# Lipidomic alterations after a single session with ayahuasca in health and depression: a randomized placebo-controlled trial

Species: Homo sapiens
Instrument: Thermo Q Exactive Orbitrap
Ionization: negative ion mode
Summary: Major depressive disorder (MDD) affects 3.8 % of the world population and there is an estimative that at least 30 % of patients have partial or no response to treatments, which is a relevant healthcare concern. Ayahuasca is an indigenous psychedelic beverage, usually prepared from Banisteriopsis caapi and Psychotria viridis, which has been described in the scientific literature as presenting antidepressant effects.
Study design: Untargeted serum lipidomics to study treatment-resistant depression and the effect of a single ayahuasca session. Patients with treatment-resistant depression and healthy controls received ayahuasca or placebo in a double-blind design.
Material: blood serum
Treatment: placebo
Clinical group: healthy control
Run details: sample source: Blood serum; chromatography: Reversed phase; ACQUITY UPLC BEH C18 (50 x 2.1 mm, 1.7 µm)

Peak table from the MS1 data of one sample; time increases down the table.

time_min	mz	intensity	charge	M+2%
10.50	445.2579	3.8e5	-	-
10.50	350.9478	3.0e5	-	-
10.50	331.1762	2.3e5	-	-
10.50	445.2437	2.0e5	-	-
10.50	510.3543	1.9e5	-	-
10.50	413.2210	1.8e5	-	-
10.50	124.8471	1.7e5	-	-
10.51	141.0110	4.6e5	-	-
10.51	768.3154	4.5e5	-	-
10.51	711.3044	4.1e5	-	-
10.51	459.3274	4.0e5	-	-
10.51	547.2963	3.8e5	-	-
10.51	592.9213	3.3e5	-	-
10.51	693.3389	3.3e5	-	-
10.51	476.9083	3.1e5	-	-
10.51	216.0044	3.0e5	-	-
10.51	925.6303	2.9e5	-	-
10.51	657.3165	2.7e5	-	-
10.51	727.2816	2.4e5	-	-
10.51	650.8000	2.4e5	-	-
10.51	537.0141	2.4e5	-	-
10.51	420.9163	2.4e5	-	-
10.51	211.1339	2.1e5	-	-
10.51	328.8848	2.1e5	-	-
10.51	516.8100	2.1e5	-	-
10.51	465.0392	2.0e5	-	-
10.52	711.3428	4.4e5	-	-
10.52	255.9489	4.3e5	-	-
10.52	166.0509	4.0e5	-	-
10.52	603.2515	4.0e5	-	-
10.52	733.5658	3.9e5	-	-
10.52	562.2891	3.0e5	-	-
10.52	557.3003	2.8e5	-	-
10.52	300.2626	2.6e5	-	-
10.52	644.3573	2.5e5	-	-
10.52	124.8489	2.1e5	-	-
10.52	101.0608	2.1e5	-	-
10.52	287.9114	2.1e5	-	-
10.52	228.0454	2.0e5	-	-
10.53	311.9017	4.4e5	-	-
10.53	478.9340	3.9e5	-	-
10.53	312.8992	3.6e5	-	-
10.53	442.9799	3.5e5	-	-
10.53	563.2792	3.4e5	-	-
10.53	199.0976	2.6e5	-	-
10.53	198.9756	2.1e5	-	-
10.53	389.2909	1.8e5	-	-
10.54	213.0257	3.6e5	-	-
10.54	350.8502	3.5e5	-	-
10.54	478.9856	3.1e5	-	-
10.54	203.0297	2.8e5	-	-
10.54	487.2904	2.7e5	-	-
10.54	401.9997	2.5e5	-	-
10.56	561.4525	4.6e5	-	-
10.56	510.9185	3.9e5	-	-
10.56	500.9166	3.5e5	-	-
10.56	597.2182	3.3e5	-	-
10.56	373.0105	3.0e5	-	-
10.56	534.8209	2.9e5	-	-
10.56	397.9309	2.7e5	-	-
10.56	217.0877	2.4e5	-	-
10.56	297.2798	2.3e5	-	-
10.56	674.9242	2.3e5	-	-
10.56	869.6106	2.0e5	-	-
10.57	556.8570	3.5e5	-	-
10.57	328.9590	3.4e5	-	-
10.57	661.5259	2.8e5	-	-
10.57	183.1025	2.6e5	-	-
10.57	512.8377	2.3e5	-	-
10.58	509.3586	4.6e5	-	-
10.58	336.9520	3.3e5	-	-
10.58	259.1551	2.6e5	-	-
10.58	317.1970	2.4e5	-	-
10.59	550.8400	3.5e5	-	-
10.59	507.4783	3.3e5	-	-
10.59	376.8913	3.0e5	-	-
10.59	183.0330	2.9e5	-	-
10.59	275.9713	2.5e5	-	-
10.59	187.0975	2.5e5	-	-
10.60	297.0081	3.4e5	-	-
10.60	224.0234	2.5e5	-	-
10.60	483.0017	2.4e5	-	-
10.60	174.9925	2.3e5	-	-
10.62	545.4575	3.7e5	-	-
10.62	630.3422	3.7e5	-	-
10.62	572.8766	3.5e5	-	-
10.62	707.6559	3.3e5	-	-
10.62	314.8735	3.3e5	-	-
10.62	465.4310	3.1e5	-	-
10.62	435.8611	3.1e5	-	-
10.62	252.9786	3.1e5	-	-
10.62	268.9016	2.5e5	-	-
10.62	254.9066	2.3e5	-	-
10.62	354.9253	1.8e5	-	-
10.63	670.5744	4.2e5	-	-
10.63	670.2978	4.1e5	-	-
10.63	667.3166	4.0e5	-	-
10.63	209.9341	3.0e5	-	-
10.63	178.9783	2.7e5	-	-
10.63	616.2711	2.1e5	-	-
10.64	141.0111	4.6e5	-	-
10.64	675.5204	3.2e5	-	-
10.64	228.2050	2.8e5	-	-
10.64	113.0609	2.5e5	-	-
10.64	203.9827	2.2e5	-	-
10.64	227.1291	2.2e5	-	-
10.64	194.9887	2.0e5	-	-
10.65	608.4542	3.8e5	-	-
10.65	472.9170	3.6e5	-	-
10.65	202.0296	3.5e5	-	-
10.65	567.3784	3.5e5	-	-
10.65	819.5942	2.4e5	-	-
10.65	744.3355	2.1e5	-	-
10.66	452.4557	3.2e5	-	-
10.66	512.8556	3.0e5	-	-
10.66	269.0133	2.3e5	-	-
10.67	491.2454	3.2e5	-	-
10.67	440.9497	3.1e5	-	-
10.67	675.3486	2.7e5	-	-
10.67	703.6609	2.7e5	-	-
10.67	141.0614	2.5e5	-	-
10.67	144.1111	2.0e5	-	-
10.69	643.5550	4.5e5	1	-
10.69	141.0215	4.1e5	-	-
10.69	428.9153	3.7e5	-	-
10.69	372.8864	3.6e5	-	-
10.69	397.9309	2.2e5	-	-
10.69	271.2282	2.0e5	-	-
10.70	551.3626	4.5e5	-	-
10.70	875.3014	3.6e5	1	-
10.70	216.9178	2.6e5	-	-
10.70	751.3070	2.4e5	-	-
10.70	141.0535	2.1e5	-	-
10.71	689.5575	4.4e5	-	-
10.71	334.9929	3.8e5	-	-
10.71	686.5689	3.7e5	-	-
10.71	769.3668	3.6e5	-	-
10.71	366.2707	3.0e5	-	-
10.71	316.9245	2.9e5	-	-
10.71	253.2175	2.7e5	-	-
10.71	563.2775	2.7e5	-	-
10.71	437.0262	2.6e5	-	-
10.71	447.3334	2.4e5	-	-
10.71	437.2763	2.3e5	-	-
10.71	689.3106	2.3e5	-	-
10.71	125.0431	2.2e5	-	-
10.71	418.9549	2.2e5	-	-
10.72	396.9829	3.9e5	-	-
10.72	813.3361	3.0e5	-	-
10.72	561.3266	2.9e5	-	-
10.72	157.0505	2.9e5	-	-
10.72	706.6795	2.8e5	-	-
10.72	712.3054	2.6e5	-	-
10.72	254.9067	2.4e5	-	-
10.72	203.9999	2.3e5	-	-
10.72	407.2824	2.1e5	-	-
10.73	365.0319	3.9e5	-	-
10.73	178.9431	2.6e5	-	-
10.73	360.0168	2.6e5	-	-
10.73	647.6347	2.6e5	-	-
10.74	328.8848	3.2e5	-	-
10.74	651.2465	3.1e5	-	-
10.74	334.9386	2.9e5	-	-
10.74	371.2077	2.5e5	-	-
10.74	359.2078	2.1e5	-	-
10.76	868.6078	4.3e5	-	-
10.76	284.0304	4.2e5	-	-
10.76	651.5201	4.0e5	-	-
10.76	252.9789	3.4e5	-	-
10.76	300.0808	2.9e5	-	-
10.76	459.2608	2.6e5	-	-
10.76	287.1141	2.3e5	-	-
10.77	418.9677	4.6e5	-	-
10.77	445.2571	3.5e5	-	-
10.77	653.4922	3.1e5	-	-
10.77	227.0926	3.0e5	-	-
10.77	228.0453	2.8e5	-	-
10.77	466.4710	2.7e5	-	-
10.77	257.0521	2.7e5	-	-
10.77	280.9791	2.6e5	-	-
10.77	438.9788	2.5e5	-	-
10.77	431.0297	2.2e5	-	-
10.77	264.1604	2.0e5	-	-
10.78	203.0298	2.7e5	-	-
10.78	378.9851	2.5e5	-	-
10.78	516.8813	1.7e5	-	-
10.79	178.1237	2.4e5	-	-
10.79	275.9716	2.1e5	-	-
10.79	598.9389	1.8e5	-	-
10.80	749.7027	3.1e5	-	-
10.80	549.5254	3.1e5	-	-
10.80	556.8570	3.0e5	-	-
10.80	275.0264	2.8e5	-	-
10.80	323.2205	2.8e5	-	-
10.80	440.9495	2.5e5	-	-
10.80	213.0256	2.4e5	-	-
10.80	217.0170	2.4e5	-	-
10.80	285.2710	2.2e5	-	-
10.82	509.3585	4.5e5	-	-
10.82	838.3277	3.8e5	1	-
10.82	355.0106	3.7e5	-	-
10.82	531.2840	3.4e5	-	-
10.82	605.4634	3.0e5	-	-
10.82	543.3212	2.9e5	-	-
10.82	373.0107	2.0e5	-	-
10.83	689.5578	3.1e5	-	-
10.83	478.9856	2.5e5	-	-
10.83	347.1712	2.1e5	-	-
10.84	745.7081	2.9e5	-	-
10.84	592.9216	2.8e5	-	-
10.84	897.3476	2.7e5	-	-
10.84	410.4085	2.6e5	-	-
10.84	227.1290	2.3e5	-	-
10.85	705.6763	4.1e5	-	-
10.85	500.9163	2.9e5	-	-
10.85	151.0400	2.6e5	-	-
10.85	327.1447	2.0e5	-	-
10.86	627.5207	4.1e5	-	-
10.86	217.0879	2.8e5	-	-
10.86	209.9693	2.7e5	-	-
10.86	461.2401	2.4e5	-	-
10.87	494.5021	4.3e5	-	-
10.87	371.1708	2.6e5	-	-
10.87	211.1340	2.5e5	-	-
10.87	572.8765	2.3e5	-	-
10.87	389.2183	2.3e5	-	-
10.87	424.4248	2.0e5	-	-
10.87	209.0672	1.9e5	-	-
10.87	141.0242	1.8e5	-	-
10.89	492.9622	3.9e5	-	-
10.89	417.3225	3.3e5	-	-
10.89	195.9332	2.8e5	-	-
10.89	442.9803	2.8e5	-	-
10.89	289.1295	2.4e5	-	-
10.89	298.2471	2.3e5	-	-
10.89	101.0608	2.2e5	-	-
10.91	334.9386	2.3e5	-	-
10.92	125.0432	2.6e5	-	-
10.93	416.9758	3.9e5	-	-
10.93	508.5178	3.8e5	-	-
10.93	199.1339	2.9e5	-	-
10.93	301.2023	2.1e5	-	-
10.93	791.7490	2.1e5	-	-
10.95	464.0158	3.2e5	-	-
10.95	216.0044	2.9e5	-	-
10.95	224.0233	2.7e5	-	-
10.95	234.9758	2.2e5	-	-
10.95	301.1295	2.1e5	-	-
10.95	565.5203	1.8e5	-	-
10.96	747.7229	4.5e5	1	-
10.96	403.2338	3.6e5	-	-
10.96	287.0447	2.8e5	-	-
10.96	372.8867	2.7e5	-	-
10.96	202.9969	2.6e5	-	-
10.96	156.0013	2.2e5	-	-
10.96	172.1424	2.2e5	-	-
10.96	373.0106	2.0e5	-	-
10.97	361.1871	3.4e5	-	-
10.97	759.4035	3.4e5	-	-
10.97	363.2026	2.3e5	-	-
10.97	429.2129	2.2e5	-	-
10.97	531.3174	2.0e5	-	-
10.98	457.9990	3.3e5	-	-
10.98	285.1346	2.5e5	-	-
10.98	787.7545	2.4e5	-	-
10.98	461.2398	2.3e5	-	-
10.98	465.9866	2.0e5	-	-
10.98	378.9851	1.9e5	-	-
10.98	399.2388	1.8e5	-	-
10.99	925.8105	4.2e5	-	-
10.99	523.2561	2.3e5	-	-
11.00	682.5915	2.6e5	-	-
11.00	351.2518	2.4e5	-	-
11.02	394.9786	4.3e5	-	-
11.02	178.1237	2.8e5	-	-
11.03	549.5257	2.7e5	-	-
11.03	345.2282	2.5e5	-	-
11.04	257.0520	2.8e5	-	-
11.04	411.3483	2.6e5	-	-
11.04	298.2470	2.5e5	-	-
11.04	183.0330	2.5e5	-	-
11.04	206.9945	2.5e5	-	-
11.05	746.5133	3.6e5	-	-
11.05	931.5139	2.8e5	-	-
11.05	915.5590	2.6e5	-	-
11.05	806.6188	2.1e5	-	-
11.07	789.7701	4.0e5	1	-
11.07	684.5952	4.0e5	-	-
11.07	483.0010	2.6e5	-	-
11.07	385.1875	2.5e5	-	-
11.08	401.1818	2.8e5	-	-
11.08	239.1285	2.7e5	-	-
11.08	151.0400	2.7e5	-	-
11.08	101.0608	2.5e5	-	-
11.08	475.2548	2.4e5	-	-
11.08	333.1920	2.3e5	-	-
11.08	403.2701	2.2e5	-	-
11.08	353.1374	1.9e5	-	-
11.09	301.1293	2.7e5	-	-
11.09	433.2078	2.5e5	-	-
11.09	140.9722	2.0e5	-	-
11.10	1005.5544	3.0e5	-	-
11.10	1066.5491	2.9e5	-	-
11.10	731.7286	2.5e5	-	-
11.10	203.9999	2.4e5	-	-
11.10	141.0620	1.9e5	-	-
11.10	854.5364	1.8e5	-	-
11.11	776.5754	4.4e5	-	-
11.11	211.1341	3.1e5	-	-
11.11	405.2130	2.3e5	-	-
11.11	125.0431	2.2e5	-	-
11.11	429.2132	2.2e5	-	-
11.12	889.5130	2.9e5	1	-
11.12	301.0779	2.4e5	-	-
11.12	229.1444	2.4e5	-	-
11.12	141.0532	2.2e5	-	-
11.15	839.5746	4.4e5	1	-
11.15	877.5303	3.2e5	-	-
11.15	1004.6093	2.9e5	-	-
11.16	1003.5531	4.4e5	1	-
11.16	701.5940	4.0e5	-	-
11.16	459.3276	3.5e5	-	-
11.16	619.3005	3.4e5	-	-
11.16	621.0012	3.3e5	-	-
11.16	919.5686	3.2e5	-	-
11.16	306.0266	2.9e5	-	-
11.16	427.2348	2.7e5	-	-
11.17	285.0264	3.3e5	-	-
11.17	266.1516	2.6e5	-	-
11.17	407.2829	2.1e5	-	-
11.18	875.5720	4.4e5	1	-
11.18	926.5797	2.8e5	1	-
11.20	909.5632	4.5e5	-	-
11.20	1003.6070	3.4e5	-	-
11.20	300.0808	3.3e5	-	-
11.20	199.1339	2.5e5	-	-
11.20	192.1393	2.4e5	-	-
11.21	987.5986	4.4e5	-	-
11.21	447.2712	2.9e5	-	-
11.21	216.9178	2.2e5	-	-
11.22	925.5776	4.6e5	-	-
11.22	1007.5828	2.9e5	-	-
11.22	899.6145	2.2e5	-	-
11.22	831.8171	2.1e5	-	-
11.23	1076.5954	3.3e5	-	-
11.23	989.5749	3.1e5	-	-
11.23	702.5962	2.6e5	-	-
11.23	897.6385	2.5e5	-	-
11.23	1075.5925	2.3e5	-	-
11.23	491.2486	2.3e5	-	-
11.23	367.2855	2.1e5	-	-
11.23	102.8499	1.8e5	-	-
11.24	747.5820	3.9e5	-	-
11.24	881.6215	3.9e5	-	-
11.24	835.6155	2.5e5	-	-
11.24	127.0400	2.3e5	-	-
11.26	805.6490	4.6e5	-	-
11.26	748.5842	3.2e5	-	-
11.26	194.9886	2.6e5	-	-
11.26	971.8332	2.1e5	-	-
11.26	182.9885	2.0e5	-	-
11.28	336.9645	2.1e5	-	-
11.29	358.9618	3.7e5	-	-
11.29	503.2866	3.2e5	-	-
11.29	873.5856	3.1e5	-	-
11.30	806.6183	4.6e5	-	-
11.30	931.6062	3.8e5	-	-
11.30	871.5926	3.4e5	-	-
11.30	479.4835	3.4e5	-	-
11.30	850.6331	3.4e5	-	-
11.30	489.1908	3.1e5	-	-
11.30	801.5522	2.9e5	-	-
11.30	425.3273	2.6e5	-	-
11.30	669.2959	2.3e5	-	-
11.30	102.8509	2.2e5	-	-
11.30	343.1398	1.9e5	-	-
11.30	299.2229	1.8e5	-	-
11.30	343.2121	1.8e5	-	-
11.32	843.8536	3.8e5	-	-
11.32	173.0041	2.9e5	-	-
11.32	385.2234	2.0e5	-	-
11.33	756.5685	3.1e5	-	-
11.33	198.9755	2.0e5	-	-
11.34	981.6042	2.8e5	-	-
11.34	341.2698	2.5e5	-	-
11.34	465.9867	1.9e5	-	-
11.35	849.6314	4.2e5	-	-
11.35	748.5285	3.4e5	-	-
11.35	977.9210	2.8e5	-	-
11.35	198.1136	2.6e5	-	-
11.35	457.9988	2.5e5	-	-
11.35	459.2239	1.7e5	-	-
11.36	269.1396	2.7e5	-	-
11.36	495.2250	2.5e5	-	-
11.36	355.0105	2.4e5	-	-
11.36	178.9783	1.7e5	-	-
11.38	394.9764	3.9e5	-	-
11.38	445.2078	3.2e5	-	-
11.38	844.8574	2.6e5	-	-
11.38	423.1793	2.2e5	-	-
